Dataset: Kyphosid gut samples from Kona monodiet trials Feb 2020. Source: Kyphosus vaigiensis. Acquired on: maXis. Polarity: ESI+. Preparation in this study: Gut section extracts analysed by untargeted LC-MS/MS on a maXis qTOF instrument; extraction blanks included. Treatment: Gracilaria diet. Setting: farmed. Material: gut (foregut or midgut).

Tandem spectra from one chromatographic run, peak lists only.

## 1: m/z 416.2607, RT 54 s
337.165: 90
322.191: 75
321.187: 282
319.155: 130
305.175: 166
304.179: 294
303.176: 999
287.167: 93
286.166: 146
285.166: 391
275.181: 159
257.171: 78
239.160: 74
191.092: 75
190.093: 73
172.080: 85
132.101: 127
86.096: 134

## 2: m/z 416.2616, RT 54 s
322.189: 101
321.189: 386
319.151: 107
305.176: 147
304.178: 286
303.176: 999
286.167: 157
285.166: 452
275.182: 183
267.150: 72
257.172: 108
239.159: 82
206.066: 55
190.094: 82
172.081: 142
170.049: 65
132.100: 64
86.097: 171

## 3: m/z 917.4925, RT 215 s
917.494: 999
785.441: 166
657.381: 205
639.371: 143
557.338: 148
556.333: 458
528.340: 146
461.236: 205
457.266: 473
443.250: 286
439.257: 215
362.168: 440
330.166: 270
261.119: 249
231.098: 298
230.114: 326
227.174: 193
199.180: 145

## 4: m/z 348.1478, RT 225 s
312.126: 123
288.107: 81
287.111: 200
286.110: 999
240.103: 100
188.146: 83
187.143: 375
182.118: 131
158.027: 246
153.037: 200
147.080: 106
146.025: 81
143.117: 91
142.122: 202
132.012: 671
120.081: 108
86.096: 165
86.006: 82

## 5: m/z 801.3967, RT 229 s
801.401: 244
586.288: 112
585.285: 321
471.264: 112
470.258: 183
358.172: 214
357.178: 857
340.150: 173
332.146: 340
243.134: 132
228.134: 999
225.122: 109
217.119: 705
211.111: 102
201.138: 109
200.139: 378
199.107: 86
86.099: 97

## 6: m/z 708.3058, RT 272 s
708.310: 488
706.297: 334
588.292: 187
587.286: 274
586.246: 295
585.238: 740
584.232: 158
500.216: 90
499.211: 177
467.239: 207
466.236: 999
465.225: 386
464.218: 832
450.205: 90
438.200: 138
345.176: 85
344.172: 131
343.162: 150

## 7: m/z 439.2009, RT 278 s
297.147: 183
296.142: 999
198.075: 76
197.074: 489
188.070: 49
120.082: 40

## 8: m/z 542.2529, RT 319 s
542.251: 999
460.312: 182
459.309: 338
411.287: 30
138.021: 28

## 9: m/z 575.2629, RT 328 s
575.263: 999
492.343: 125
142.939: 190

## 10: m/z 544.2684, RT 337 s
544.268: 999
542.255: 28
463.333: 17
462.329: 48
461.324: 107
444.321: 13
443.319: 15

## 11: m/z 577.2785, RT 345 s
577.278: 999
457.331: 15
142.938: 103

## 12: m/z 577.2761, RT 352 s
577.279: 999
575.260: 214
574.246: 23
542.290: 17
457.330: 68
335.181: 18
164.919: 16
160.947: 28
144.935: 25
142.939: 289

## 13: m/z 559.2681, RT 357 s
559.268: 999
160.948: 15
142.938: 200

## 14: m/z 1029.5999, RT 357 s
869.688: 54
516.308: 77
515.303: 239
498.296: 94
497.293: 271
436.351: 66
435.347: 239
418.339: 276
417.337: 999
399.328: 131

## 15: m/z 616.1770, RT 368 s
616.176: 999
614.184: 85
560.269: 35
559.266: 90
559.176: 25
558.166: 139
557.165: 399
555.177: 19
539.998: 27
498.155: 30
477.983: 21
217.033: 39
199.022: 28
164.920: 40

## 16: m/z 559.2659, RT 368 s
559.269: 999
557.258: 31
441.336: 43
439.318: 29
182.079: 47
165.052: 28
164.920: 40
142.939: 519
136.075: 44

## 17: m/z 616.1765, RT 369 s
616.177: 999
614.181: 89
559.266: 74
559.173: 36
558.169: 173
557.165: 398
555.170: 36
540.006: 36
498.144: 18
455.978: 18
437.259: 18
413.976: 27
164.920: 16

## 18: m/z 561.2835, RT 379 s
561.283: 999
559.263: 8
160.949: 7
144.936: 11
142.938: 177

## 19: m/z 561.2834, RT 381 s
561.284: 999
160.948: 11
142.939: 260

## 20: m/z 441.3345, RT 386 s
441.334: 999
439.361: 40

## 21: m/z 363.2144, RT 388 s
363.214: 999
361.230: 36
179.142: 106
123.080: 150

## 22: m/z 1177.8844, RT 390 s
785.592: 53
376.293: 59
375.289: 219
359.285: 62
358.282: 494
357.279: 999
339.268: 64

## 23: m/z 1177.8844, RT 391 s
785.592: 57
393.300: 40
376.293: 69
375.289: 254
359.285: 75
358.282: 608
357.280: 999
339.268: 82

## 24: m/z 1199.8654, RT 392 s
807.574: 51
434.296: 42
433.293: 160
417.289: 40
416.286: 260
415.282: 999

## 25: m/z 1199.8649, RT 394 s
807.574: 50
434.296: 49
433.292: 194
416.285: 257
415.282: 999

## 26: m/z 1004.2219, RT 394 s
434.295: 60
433.292: 174
417.289: 42
416.285: 214
415.282: 999
357.280: 43

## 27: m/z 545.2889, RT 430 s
545.289: 350
144.934: 43
142.938: 999

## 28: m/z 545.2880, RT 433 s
545.286: 512
142.939: 999

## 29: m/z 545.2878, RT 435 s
545.288: 999
160.948: 27
144.936: 26
142.939: 639

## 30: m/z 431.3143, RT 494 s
431.314: 999
429.255: 36
428.248: 46
374.214: 87
373.211: 339
317.133: 45
316.130: 33
301.138: 32
